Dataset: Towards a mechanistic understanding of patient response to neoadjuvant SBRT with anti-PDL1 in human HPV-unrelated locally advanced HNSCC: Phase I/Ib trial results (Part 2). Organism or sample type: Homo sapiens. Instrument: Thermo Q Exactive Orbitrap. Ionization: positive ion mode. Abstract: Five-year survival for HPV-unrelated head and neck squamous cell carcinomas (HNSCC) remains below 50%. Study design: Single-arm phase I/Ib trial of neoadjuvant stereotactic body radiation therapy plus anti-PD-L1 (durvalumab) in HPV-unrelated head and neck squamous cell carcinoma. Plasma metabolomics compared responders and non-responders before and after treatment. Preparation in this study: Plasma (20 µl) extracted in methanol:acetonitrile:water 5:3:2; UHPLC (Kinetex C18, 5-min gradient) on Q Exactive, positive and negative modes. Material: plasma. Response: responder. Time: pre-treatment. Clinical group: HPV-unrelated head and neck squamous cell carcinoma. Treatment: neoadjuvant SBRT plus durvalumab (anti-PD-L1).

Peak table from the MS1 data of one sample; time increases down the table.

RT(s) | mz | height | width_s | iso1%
11 | 180.950 | 2.3e4 | 11 | -
11 | 129.054 | 2.0e4 | 3 | -
11 | 185.153 | 2.1e4 | 4 | -
11 | 84.960 | 1.9e4 | 12 | -
11 | 326.937 | 1.9e4 | 7 | -
11 | 200.012 | 1.9e4 | 3 | -
11 | 127.112 | 1.8e4 | 4 | -
11 | 164.995 | 1.8e4 | 15 | -
11 | 70.492 | 1.7e4 | 3 | -
12 | 187.931 | 2.0e4 | 7 | -
12 | 182.947 | 2.0e4 | 10 | -
12 | 136.022 | 1.7e4 | 4 | -
12 | 137.132 | 1.6e4 | 3 | -
12 | 115.039 | 1.7e4 | 4 | -
12 | 183.138 | 1.5e4 | 5 | -
12 | 111.080 | 1.5e4 | 4 | -
13 | 199.998 | 2.1e4 | 17 | -
13 | 281.922 | 1.7e4 | 3 | -
13 | 172.169 | 1.4e4 | 3 | -
13 | 138.480 | 1.9e4 | 4 | -
13 | 197.117 | 1.5e4 | 2 | -
13 | 91.028 | 2.3e4 | 8 | -
13 | 173.117 | 1.8e4 | 4 | -
13 | 137.079 | 1.8e4 | 4 | -
14 | 115.095 | 1.6e4 | 2 | -
14 | 252.174 | 1.6e4 | 2 | -
14 | 116.524 | 2.2e4 | 6 | -
14 | 156.102 | 1.7e4 | 9 | -
14 | 130.533 | 1.6e4 | 4 | -
15 | 129.054 | 2.8e4 | 6 | -
15 | 195.138 | 2.2e4 | 9 | -
15 | 200.991 | 2.1e4 | 10 | -
15 | 129.091 | 2.0e4 | 3 | -
15 | 197.001 | 1.8e4 | 4 | -
16 | 126.128 | 2.1e4 | 5 | -
16 | 110.060 | 2.0e4 | 8 | -
16 | 214.987 | 1.8e4 | 6 | -
16 | 326.937 | 1.8e4 | 2 | -
16 | 151.075 | 1.7e4 | 5 | -
16 | 213.185 | 1.6e4 | 6 | -
16 | 166.004 | 2.5e4 | 12 | -
16 | 118.065 | 2.3e4 | 5 | -
16 | 297.897 | 2.3e4 | 17 | -
16 | 270.899 | 2.2e4 | 25 | -
16 | 151.937 | 2.1e4 | 3 | -
16 | 351.012 | 1.9e4 | 3 | -
16 | 101.079 | 1.9e4 | 5 | -
16 | 185.153 | 1.9e4 | 4 | -
16 | 145.980 | 2.1e4 | 13 | -
16 | 173.030 | 2.0e4 | 4 | -
16 | 153.998 | 1.8e4 | 9 | -
17 | 91.050 | 2.1e4 | 21 | -
17 | 160.097 | 1.6e4 | 3 | -
17 | 156.997 | 3.1e4 | 18 | -
17 | 253.070 | 2.2e4 | 6 | -
17 | 111.080 | 1.8e4 | 3 | -
18 | 207.985 | 2.1e4 | 7 | -
18 | 101.012 | 1.9e4 | 8 | -
18 | 213.023 | 2.4e4 | 13 | -
18 | 76.076 | 2.0e4 | 5 | -
18 | 252.174 | 1.9e4 | 3 | -
18 | 229.011 | 1.8e4 | 6 | -
18 | 202.012 | 2.4e4 | 3 | -
18 | 200.012 | 2.4e4 | 7 | -
18 | 183.138 | 1.9e4 | 4 | -
18 | 137.096 | 1.9e4 | 5 | -
18 | 115.039 | 1.8e4 | 3 | -
18 | 87.100 | 1.7e4 | 5 | -
18 | 129.091 | 1.7e4 | 2 | -
19 | 115.095 | 2.0e4 | 3 | -
19 | 87.004 | 2.4e4 | 17 | -
19 | 166.004 | 2.0e4 | 4 | -
19 | 145.980 | 1.8e4 | 3 | -
19 | 302.019 | 1.7e4 | 3 | -
19 | 96.515 | 1.6e4 | 5 | -
20 | 159.006 | 2.2e4 | 17 | -
20 | 100.112 | 2.0e4 | 5 | -
20 | 174.112 | 1.9e4 | 7 | -
20 | 70.013 | 1.9e4 | 7 | -
20 | 163.998 | 1.9e4 | 3 | -
20 | 118.978 | 1.9e4 | 8 | -
20 | 199.001 | 2.5e4 | 14 | -
20 | 351.012 | 2.0e4 | 3 | -
20 | 121.971 | 1.9e4 | 8 | -
21 | 188.997 | 2.2e4 | 13 | -
21 | 342.015 | 1.9e4 | 6 | -
22 | 201.991 | 1.8e4 | 3 | -
22 | 159.965 | 1.7e4 | 3 | -
22 | 252.174 | 1.7e4 | 5 | -
22 | 156.102 | 1.7e4 | 3 | -
22 | 137.964 | 1.6e4 | 3 | -
23 | 135.080 | 1.7e4 | 4 | -
24 | 129.091 | 1.9e4 | 3 | -
24 | 118.065 | 1.6e4 | 4 | -
24 | 211.131 | 1.6e4 | 4 | -
25 | 113.107 | 2.5e4 | 11 | -
25 | 129.054 | 2.2e4 | 2 | -
25 | 180.950 | 1.9e4 | 2 | -
25 | 172.169 | 1.8e4 | 3 | -
25 | 116.524 | 1.7e4 | 2 | -
25 | 127.112 | 1.5e4 | 4 | -
25 | 132.531 | 9.5e4 | 10 | -
25 | 99.014 | 5.1e4 | 2 | -
25 | 116.082 | 2.0e4 | 2 | -
25 | 135.102 | 1.7e4 | 3 | -
26 | 131.534 | 2.7e5 | 8 | -
26 | 151.075 | 2.2e4 | 10 | -
26 | 173.080 | 2.1e4 | 19 | -
26 | 136.022 | 1.6e4 | 5 | -
26 | 137.133 | 1.5e4 | 5 | -
26 | 138.480 | 1.9e4 | 8 | -
26 | 189.997 | 2.3e4 | 14 | -
26 | 101.012 | 2.3e4 | 9 | -
26 | 129.054 | 2.2e4 | 2 | -
26 | 129.139 | 2.0e4 | 4 | -
26 | 121.101 | 1.9e4 | 3 | -
26 | 76.076 | 1.8e4 | 9 | -
26 | 200.991 | 1.8e4 | 2 | -
26 | 302.019 | 1.7e4 | 3 | -
26 | 197.117 | 1.6e4 | 4 | -
27 | 166.943 | 2.3e4 | 29 | -
27 | 181.122 | 2.0e4 | 25 | -
27 | 115.039 | 1.9e4 | 12 | -
27 | 326.936 | 1.8e4 | 2 | -
27 | 187.931 | 2.4e4 | 8 | -
27 | 111.044 | 2.4e4 | 20 | -
27 | 209.028 | 2.4e4 | 17 | -
27 | 213.023 | 2.2e4 | 8 | -
27 | 89.107 | 2.2e4 | 9 | -
27 | 187.984 | 2.1e4 | 5 | -
27 | 234.170 | 2.0e4 | 5 | -
27 | 217.959 | 2.0e4 | 8 | -
27 | 110.060 | 1.9e4 | 6 | -
27 | 121.971 | 1.9e4 | 7 | -
28 | 145.980 | 2.3e4 | 10 | -
28 | 137.964 | 2.0e4 | 8 | -
28 | 87.100 | 1.8e4 | 2 | -
28 | 173.030 | 1.6e4 | 3 | -
28 | 129.054 | 2.8e4 | 3 | -
28 | 146.961 | 2.5e4 | 25 | -
28 | 184.961 | 2.3e4 | 3 | -
28 | 176.927 | 2.2e4 | 11 | -
28 | 116.082 | 2.2e4 | 6 | -
28 | 185.153 | 2.2e4 | 12 | -
28 | 211.044 | 2.1e4 | 9 | -
28 | 137.096 | 2.0e4 | 10 | -
28 | 70.492 | 2.0e4 | 6 | -
28 | 201.991 | 1.9e4 | 5 | -
28 | 197.153 | 1.7e4 | 5 | -
29 | 156.997 | 2.7e4 | 7 | -
29 | 123.117 | 2.3e4 | 25 | -
29 | 297.897 | 1.9e4 | 13 | -
29 | 100.112 | 1.9e4 | 9 | -
29 | 157.974 | 1.8e4 | 6 | -
29 | 223.096 | 1.8e4 | 4 | -
29 | 159.945 | 1.7e4 | 3 | -
29 | 271.226 | 1.6e4 | 10 | -
29 | 211.131 | 1.9e4 | 2 | -
29 | 252.174 | 1.8e4 | 6 | -
30 | 112.520 | 8.7e4 | 3 | -
30 | 224.039 | 3.0e4 | 25 | -
30 | 158.972 | 2.5e4 | 20 | -
30 | 125.530 | 2.4e4 | 6 | -
30 | 111.080 | 2.1e4 | 7 | -
30 | 168.123 | 2.0e4 | 3 | -
30 | 86.079 | 1.9e4 | 4 | -
30 | 212.020 | 1.9e4 | 3 | -
30 | 127.112 | 1.7e4 | 5 | -
30 | 253.070 | 2.0e4 | 7 | -
31 | 129.054 | 2.6e4 | 3 | -
31 | 298.894 | 2.5e4 | 10 | -
31 | 307.889 | 2.3e4 | 9 | -
31 | 153.139 | 1.9e4 | 6 | -
31 | 70.013 | 1.8e4 | 4 | -
31 | 105.110 | 1.7e4 | 2 | -
31 | 281.922 | 1.6e4 | 2 | -
31 | 110.522 | 8.1e4 | 21 | -
31 | 235.169 | 2.4e4 | 12 | -
31 | 116.524 | 2.3e4 | 2 | -
31 | 203.994 | 2.1e4 | 11 | -
31 | 200.991 | 2.1e4 | 4 | -
31 | 188.997 | 1.7e4 | 5 | -
31 | 97.065 | 2.3e4 | 16 | -
31 | 195.138 | 2.2e4 | 12 | -
31 | 172.018 | 2.0e4 | 3 | -
32 | 101.079 | 2.1e4 | 8 | -
32 | 302.019 | 2.0e4 | 5 | -
32 | 151.075 | 2.0e4 | 2 | -
32 | 174.112 | 2.0e4 | 6 | -
32 | 138.480 | 2.0e4 | 5 | -
32 | 112.076 | 2.0e4 | 13 | -
32 | 85.040 | 1.7e4 | 3 | -
33 | 171.138 | 1.9e4 | 3 | -
33 | 132.035 | 2.4e4 | 4 | -
33 | 72.937 | 2.3e4 | 8 | -
34 | 180.950 | 2.1e5 | 1 | -
34 | 182.947 | 1.7e5 | 2 | -
34 | 109.022 | 9.2e4 | 2 | -
34 | 151.950 | 3.6e5 | 2 | -
34 | 153.948 | 2.5e5 | 2 | -
34 | 167.963 | 1.9e5 | 2 | -
34 | 99.014 | 1.0e5 | 3 | -
34 | 105.963 | 1.0e5 | 1 | -
34 | 169.960 | 1.0e5 | 1 | -
34 | 162.984 | 9.5e4 | 2 | -
34 | 171.959 | 9.4e4 | 1 | -
34 | 89.507 | 3.5e5 | 3 | -
34 | 84.011 | 2.6e5 | 1 | -
34 | 272.961 | 3.9e5 | 3 | -
34 | 184.030 | 3.6e5 | 3 | -
34 | 159.017 | 3.6e5 | 2 | -
34 | 247.948 | 3.1e5 | 3 | -
34 | 263.946 | 2.4e5 | 2 | -
34 | 271.916 | 2.3e5 | 3 | -
34 | 133.968 | 2.0e5 | 3 | -
34 | 161.014 | 1.7e5 | 2 | -
34 | 251.929 | 1.6e5 | 3 | -
34 | 312.942 | 1.5e5 | 2 | -
34 | 271.965 | 1.4e5 | 2 | -
34 | 136.062 | 1.2e5 | 2 | -
35 | 81.014 | 2.8e5 | 3 | -
35 | 86.993 | 1.5e5 | 3 | -
35 | 244.946 | 1.3e5 | 2 | -
35 | 439.931 | 1.3e5 | 2 | -
35 | 231.970 | 1.1e5 | 2 | -
35 | 183.098 | 1.1e5 | 2 | -
35 | 330.930 | 1.0e5 | 2 | -
35 | 105.003 | 3.5e5 | 3 | -
35 | 101.528 | 2.8e5 | 4 | -
35 | 156.014 | 2.7e5 | 3 | -
35 | 92.541 | 2.4e5 | 2 | -
35 | 127.003 | 2.3e5 | 2 | -
35 | 218.984 | 2.1e5 | 3 | -
35 | 136.008 | 2.1e5 | 3 | -
35 | 235.951 | 1.8e5 | 2 | -
35 | 182.962 | 1.5e5 | 2 | -
35 | 71.529 | 1.5e5 | 1 | -
35 | 371.957 | 1.4e5 | 2 | -
35 | 139.527 | 1.3e5 | 2 | -
35 | 325.019 | 1.2e5 | 2 | -
35 | 309.974 | 1.1e5 | 1 | -
35 | 88.525 | 8.0e4 | 3 | -
35 | 229.937 | 3.6e5 | 3 | -
35 | 328.897 | 2.9e5 | 3 | -
35 | 165.051 | 2.9e5 | 3 | -
35 | 138.511 | 2.9e5 | 2 | -
35 | 346.908 | 2.6e5 | 3 | -
35 | 254.986 | 2.6e5 | 2 | -
35 | 442.877 | 2.6e5 | 2 | -
35 | 117.990 | 2.5e5 | 3 | -
35 | 359.895 | 2.3e5 | 3 | -
35 | 101.053 | 2.3e5 | 2 | -
35 | 216.018 | 2.1e5 | 3 | -
35 | 247.912 | 1.8e5 | 3 | -
35 | 256.983 | 1.8e5 | 2 | -
35 | 231.934 | 1.6e5 | 2 | -
35 | 211.039 | 1.6e5 | 2 | -
35 | 170.041 | 1.5e5 | 3 | -
35 | 387.934 | 1.5e5 | 2 | -
35 | 394.973 | 1.4e5 | 2 | -
35 | 70.511 | 1.3e5 | 2 | -
35 | 126.536 | 1.3e5 | 2 | -
35 | 302.003 | 1.2e5 | 3 | -
35 | 72.028 | 1.2e5 | 2 | -
35 | 95.542 | 1.1e5 | 2 | -
35 | 133.976 | 1.1e5 | 2 | -
35 | 260.935 | 1.1e5 | 2 | -
35 | 174.995 | 1.0e5 | 2 | -
35 | 85.515 | 9.9e4 | 2 | -
35 | 225.029 | 9.7e4 | 2 | -
35 | 149.016 | 9.7e4 | 2 | -
35 | 81.016 | 9.6e4 | 3 | -
35 | 265.922 | 8.7e4 | 2 | -
36 | 181.028 | 3.9e5 | 3 | -
36 | 170.066 | 3.5e5 | 3 | -
36 | 184.003 | 3.4e5 | 3 | -
36 | 225.986 | 3.3e5 | 2 | -
36 | 158.981 | 3.2e5 | 2 | -
36 | 426.928 | 3.0e5 | 3 | -
36 | 299.970 | 3.0e5 | 3 | -
36 | 263.925 | 2.8e5 | 3 | -
36 | 499.882 | 2.7e5 | 3 | -
36 | 224.989 | 2.7e5 | 3 | -
36 | 186.018 | 2.6e5 | 3 | -
36 | 106.029 | 2.6e5 | 2 | -
36 | 104.523 | 2.6e5 | 3 | -
36 | 274.914 | 2.5e5 | 3 | -
36 | 279.924 | 2.4e5 | 3 | -
36 | 111.549 | 2.3e5 | 3 | -
36 | 375.873 | 2.3e5 | 2 | -
36 | 111.537 | 2.3e5 | 3 | -
36 | 198.010 | 2.2e5 | 3 | -
36 | 260.924 | 2.2e5 | 3 | -
36 | 243.959 | 2.1e5 | 2 | -
36 | 515.859 | 2.0e5 | 3 | -
36 | 315.941 | 2.0e5 | 3 | -
36 | 483.904 | 2.0e5 | 2 | -
36 | 325.951 | 1.9e5 | 2 | -
36 | 115.028 | 1.9e5 | 2 | -
36 | 105.021 | 1.8e5 | 2 | -
36 | 68.982 | 1.7e5 | 2 | -
36 | 104.532 | 1.7e5 | 3 | -
36 | 124.544 | 1.7e5 | 2 | -
36 | 142.071 | 1.7e5 | 2 | -
36 | 177.007 | 1.7e5 | 3 | -
36 | 144.992 | 1.6e5 | 3 | -
36 | 126.983 | 1.6e5 | 3 | -
36 | 312.934 | 1.6e5 | 2 | -
36 | 106.023 | 1.5e5 | 2 | -
36 | 155.013 | 1.5e5 | 2 | -
36 | 249.945 | 1.4e5 | 3 | -
36 | 170.009 | 1.4e5 | 2 | -
36 | 177.051 | 1.3e5 | 2 | -
36 | 588.813 | 1.2e5 | 2 | -
36 | 244.085 | 1.2e5 | 3 | -
36 | 80.016 | 1.1e5 | 3 | -
36 | 299.963 | 9.5e4 | 2 | -
36 | 97.534 | 3.8e5 | 3 | -
36 | 109.042 | 3.8e5 | 3 | -
36 | 186.043 | 3.8e5 | 3 | -
36 | 140.002 | 3.4e5 | 3 | -
36 | 113.035 | 3.1e5 | 3 | -
36 | 72.009 | 3.0e5 | 3 | -
36 | 362.885 | 2.9e5 | 2 | -
36 | 341.436 | 2.8e5 | 1 | -
36 | 474.833 | 2.8e5 | 2 | -
36 | 333.447 | 2.6e5 | 2 | -
36 | 157.028 | 2.5e5 | 3 | -
36 | 93.015 | 2.3e5 | 3 | -
36 | 155.505 | 2.2e5 | 3 | -
36 | 159.024 | 2.2e5 | 3 | -
36 | 80.988 | 2.2e5 | 3 | -
36 | 300.963 | 2.1e5 | 3 | -
36 | 93.024 | 2.0e5 | 3 | -
36 | 134.991 | 1.9e5 | 3 | -
36 | 145.017 | 1.9e5 | 2 | -
36 | 146.499 | 1.8e5 | 2 | -
36 | 158.049 | 1.8e5 | 2 | -
36 | 89.545 | 1.8e5 | 3 | -
36 | 92.024 | 1.7e5 | 3 | -
36 | 236.920 | 1.7e5 | 2 | -
36 | 212.032 | 1.7e5 | 3 | -
36 | 88.952 | 1.7e5 | 3 | -
36 | 320.923 | 1.6e5 | 2 | -
36 | 218.910 | 1.5e5 | 2 | -
36 | 79.516 | 1.5e5 | 3 | -
36 | 175.002 | 1.3e5 | 3 | -
36 | 100.529 | 1.2e5 | 2 | -
36 | 398.426 | 1.2e5 | 2 | -
36 | 140.015 | 1.1e5 | 1 | -
36 | 107.031 | 1.1e5 | 3 | -
36 | 74.975 | 9.0e4 | 3 | -
36 | 231.065 | 1.9e5 | 2 | -
36 | 182.902 | 1.6e5 | 2 | -
36 | 321.939 | 1.0e5 | 2 | -
37 | 396.885 | 3.5e5 | 2 | -
37 | 278.893 | 3.2e5 | 2 | -
37 | 616.824 | 3.0e5 | 1 | -
37 | 284.938 | 2.8e5 | 1 | -
37 | 346.880 | 2.2e5 | 1 | -
37 | 177.996 | 2.0e5 | 2 | -
37 | 139.497 | 1.9e5 | 2 | -
37 | 414.867 | 1.7e5 | 2 | -
37 | 321.034 | 1.6e5 | 2 | -
37 | 115.086 | 1.6e5 | 3 | -
37 | 130.492 | 3.8e5 | 2 | -
37 | 606.863 | 3.5e5 | 1 | -
37 | 826.803 | 3.4e5 | 1 | -
37 | 674.851 | 3.1e5 | 2 | -
37 | 304.895 | 2.9e5 | 2 | -
37 | 742.838 | 2.8e5 | 1 | -
37 | 810.826 | 2.3e5 | 1 | -
37 | 292.914 | 2.2e5 | 2 | -
37 | 224.927 | 1.9e5 | 2 | -
37 | 618.829 | 1.4e5 | 2 | -
37 | 612.881 | 4.0e5 | 2 | -
37 | 680.868 | 3.9e5 | 2 | -
37 | 261.961 | 3.6e5 | 2 | -
37 | 662.852 | 2.3e5 | 1 | -
37 | 154.907 | 1.1e5 | 2 | -
38 | 597.872 | 4.0e5 | 1 | -
38 | 151.005 | 3.9e5 | 2 | -
38 | 835.829 | 3.2e5 | 1 | -
38 | 968.795 | 3.1e5 | 2 | -
38 | 748.855 | 3.0e5 | 2 | -
38 | 259.064 | 2.9e5 | 2 | -
38 | 173.078 | 2.6e5 | 3 | -
38 | 869.822 | 2.5e5 | 1 | -
38 | 508.857 | 1.8e5 | 1 | -
38 | 336.015 | 1.7e5 | 2 | -
38 | 440.870 | 1.7e5 | 2 | -
38 | 884.830 | 1.6e5 | 1 | -
38 | 372.882 | 1.5e5 | 1 | -
38 | 245.048 | 1.5e5 | 2 | -
38 | 129.052 | 1.2e5 | 3 | -
38 | 632.368 | 1.2e5 | 1 | -
38 | 406.952 | 1.2e5 | 1 | -
38 | 193.131 | 1.2e5 | 2 | -
38 | 644.832 | 1.2e5 | 2 | -
38 | 700.356 | 1.1e5 | 1 | -
